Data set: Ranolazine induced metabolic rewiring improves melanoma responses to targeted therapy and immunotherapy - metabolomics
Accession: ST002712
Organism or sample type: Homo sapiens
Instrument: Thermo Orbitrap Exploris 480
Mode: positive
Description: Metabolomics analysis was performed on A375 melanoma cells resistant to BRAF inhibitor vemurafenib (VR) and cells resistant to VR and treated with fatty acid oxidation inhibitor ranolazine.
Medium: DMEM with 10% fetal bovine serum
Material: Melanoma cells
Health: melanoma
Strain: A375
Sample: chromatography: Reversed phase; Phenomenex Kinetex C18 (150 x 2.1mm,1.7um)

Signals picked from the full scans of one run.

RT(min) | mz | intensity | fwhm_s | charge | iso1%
0.66 | 389.879 | 2.7e5 | 1 | - | -
0.66 | 387.882 | 2.6e5 | 1 | - | -
0.66 | 251.980 | 2.5e5 | 1 | - | -
0.66 | 207.998 | 2.4e5 | 1 | - | -
0.66 | 229.980 | 2.3e5 | 1 | - | -
0.66 | 447.838 | 2.2e5 | 1 | - | -
0.66 | 283.988 | 2.0e5 | 1 | - | -
0.66 | 287.939 | 1.9e5 | 1 | - | -
0.66 | 445.841 | 1.8e5 | 1 | - | -
0.66 | 451.879 | 1.6e5 | 1 | - | -
0.66 | 152.032 | 1.5e5 | 1 | - | -
0.66 | 509.838 | 1.4e5 | 1 | - | -
0.66 | 511.883 | 1.3e5 | 1 | - | -
0.66 | 531.820 | 1.2e5 | 1 | - | -
0.66 | 323.012 | 1.2e5 | 2 | - | -
0.66 | 349.939 | 1.2e5 | 4 | - | -
0.66 | 178.009 | 1.1e5 | 1 | - | -
0.66 | 569.841 | 1.0e5 | 1 | - | -
0.66 | 298.274 | 1.0e5 | 1 | - | -
0.66 | 498.736 | 1.0e5 | 2 | - | -
0.66 | 216.063 | 1.0e5 | 6 | - | -
0.66 | 230.964 | 8.7e4 | 1 | - | -
0.67 | 212.043 | 9.1e5 | 2 | - | -
0.67 | 297.082 | 7.8e5 | 2 | - | -
0.67 | 119.086 | 7.7e5 | 2 | - | -
0.67 | 290.001 | 5.4e5 | 2 | - | -
0.67 | 216.014 | 4.2e5 | 2 | - | -
0.67 | 205.068 | 3.4e5 | 2 | - | -
0.67 | 453.924 | 2.9e5 | 1 | - | -
0.67 | 431.942 | 2.6e5 | 1 | - | -
0.67 | 237.996 | 2.6e5 | 1 | - | -
0.67 | 409.960 | 2.2e5 | 1 | - | -
0.67 | 84.081 | 2.1e5 | 2 | - | -
0.67 | 299.062 | 2.0e5 | 2 | - | -
0.67 | 242.642 | 1.5e5 | 1 | - | -
0.67 | 507.841 | 1.5e5 | 1 | - | -
0.67 | 114.066 | 1.4e5 | 1 | - | -
0.67 | 502.825 | 1.3e5 | 1 | - | -
0.67 | 101.096 | 1.2e5 | 2 | - | -
0.67 | 299.079 | 1.1e5 | 1 | - | -
0.67 | 638.680 | 1.0e5 | 1 | - | -
0.67 | 440.825 | 1.0e5 | 1 | - | -
0.67 | 154.059 | 4.3e5 | 1 | - | -
0.67 | 133.074 | 3.7e5 | 1 | - | -
0.67 | 129.066 | 1.3e5 | 1 | - | -
0.67 | 360.819 | 1.1e5 | 5 | - | -
0.68 | 664.117 | 7.8e5 | 1 | - | -
0.68 | 146.118 | 7.4e5 | 1 | - | -
0.68 | 332.095 | 6.9e5 | 1 | - | -
0.68 | 686.099 | 4.7e5 | 1 | - | -
0.68 | 310.113 | 3.9e5 | 1 | - | -
0.68 | 354.077 | 3.3e5 | 1 | - | -
0.68 | 708.081 | 2.3e5 | 1 | - | -
0.68 | 87.081 | 2.2e5 | 2 | - | -
0.68 | 298.082 | 1.8e5 | 2 | - | -
0.68 | 281.248 | 5.2e4 | 1 | - | -
0.68 | 281.051 | 9.0e4 | 1 | - | -
0.68 | 299.258 | 8.5e4 | 2 | - | -
0.69 | 102.128 | 6.7e5 | 1 | - | -
0.69 | 307.083 | 5.4e5 | 1 | - | -
0.69 | 348.070 | 4.4e5 | 1 | - | -
0.69 | 160.133 | 3.8e5 | 1 | - | -
0.69 | 130.086 | 2.8e5 | 1 | - | -
0.69 | 141.066 | 2.3e5 | 2 | - | -
0.69 | 173.092 | 1.5e5 | 5 | - | -
0.69 | 399.145 | 1.5e5 | 2 | - | -
0.69 | 178.993 | 9.5e5 | 1 | - | -
0.69 | 346.047 | 8.9e5 | 1 | - | -
0.69 | 220.019 | 8.9e5 | 1 | - | -
0.69 | 173.078 | 8.7e5 | 1 | - | -
0.69 | 236.998 | 8.4e5 | 1 | - | -
0.69 | 366.041 | 8.1e5 | 1 | - | -
0.69 | 113.116 | 8.0e5 | 1 | - | -
0.69 | 327.080 | 7.4e5 | 1 | - | -
0.69 | 368.029 | 7.2e5 | 1 | - | -
0.69 | 176.055 | 6.9e5 | 1 | - | -
0.69 | 322.077 | 6.1e5 | 1 | - | -
0.69 | 226.045 | 5.9e5 | 1 | - | -
0.69 | 234.025 | 5.4e5 | 1 | - | -
0.69 | 489.954 | 5.2e5 | 1 | - | -
0.69 | 390.011 | 4.9e5 | 1 | - | -
0.69 | 551.955 | 4.8e5 | 1 | - | -
0.69 | 433.992 | 4.5e5 | 1 | - | -
0.69 | 176.066 | 4.4e5 | 1 | - | -
0.69 | 200.975 | 4.4e5 | 1 | - | -
0.69 | 591.973 | 3.7e5 | 1 | - | -
0.69 | 150.038 | 3.6e5 | 1 | - | -
0.69 | 613.955 | 3.6e5 | 1 | - | -
0.69 | 491.951 | 3.4e5 | 1 | - | -
0.69 | 360.047 | 3.3e5 | 1 | - | -
0.69 | 515.978 | 2.9e5 | 1 | - | -
0.69 | 284.004 | 2.6e5 | 1 | - | -
0.69 | 609.913 | 2.6e5 | 1 | - | -
0.69 | 224.128 | 2.4e5 | 1 | - | -
0.69 | 547.913 | 2.2e5 | 1 | - | -
0.69 | 187.108 | 2.2e5 | 1 | - | -
0.69 | 158.154 | 2.2e5 | 2 | - | -
0.69 | 192.987 | 2.0e5 | 2 | - | -
0.69 | 607.869 | 1.8e5 | 2 | - | -
0.69 | 549.910 | 1.7e5 | 2 | - | -
